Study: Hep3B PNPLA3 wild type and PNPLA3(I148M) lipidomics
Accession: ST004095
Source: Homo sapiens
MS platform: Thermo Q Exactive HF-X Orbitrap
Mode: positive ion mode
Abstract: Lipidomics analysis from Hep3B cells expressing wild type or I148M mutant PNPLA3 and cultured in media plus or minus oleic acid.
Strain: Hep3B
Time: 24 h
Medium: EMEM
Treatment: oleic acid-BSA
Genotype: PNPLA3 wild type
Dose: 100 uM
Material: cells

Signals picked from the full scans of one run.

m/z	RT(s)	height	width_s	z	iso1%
847.6773	1150	2.2e6	6	1	80
925.7717	1150	1.7e6	9	-	-
822.7347	1150	1.3e6	7	-	-
883.7566	1150	1.1e6	6	-	-
933.7731	1150	1.1e6	6	-	-
932.7702	1150	1.0e6	12	-	-
910.7833	1150	8.8e5	4	1	72
1624.3691	1150	7.9e5	9	-	-
811.9186	1150	7.9e5	11	-	-
623.5023	1150	7.6e5	6	-	-
899.7093	1151	7.5e6	6	1	52
915.6830	1151	2.6e6	6	1	64
950.7799	1151	2.1e6	7	1	95
818.8136	1151	1.1e6	8	-	-
1644.4163	1151	9.8e5	5	-	-
1669.4264	1151	9.2e5	8	1	138
1695.4424	1151	9.2e5	7	1	97
863.6503	1151	8.3e5	4	-	-
825.6135	1151	7.3e5	12	-	-
1674.3847	1151	6.1e5	5	1	134
550.4910	1152	2.4e6	9	-	-
573.4873	1152	1.9e6	20	1	46
1593.3976	1152	1.6e6	15	1	118
865.6626	1152	8.8e5	5	-	-
1001.9051	1152	7.6e5	35	-	-
512.3006	1152	6.9e5	71	-	-
546.2848	1152	7.6e5	38	-	-
575.5030	1153	7.6e6	17	-	-
519.4407	1153	4.2e6	11	1	35
875.7524	1153	3.2e6	12	-	-
523.4722	1153	2.1e6	5	1	34
1619.4117	1153	1.9e6	8	1	86
339.2892	1153	1.1e6	6	-	-
1645.4242	1153	1.1e6	14	1	88
1625.3718	1153	9.7e5	12	-	-
819.8171	1153	9.0e5	6	-	-
411.3619	1153	8.0e5	6	-	-
724.6808	1154	3.0e6	5	1	65
860.7716	1154	1.9e6	12	-	-
754.6914	1154	1.8e6	5	-	-
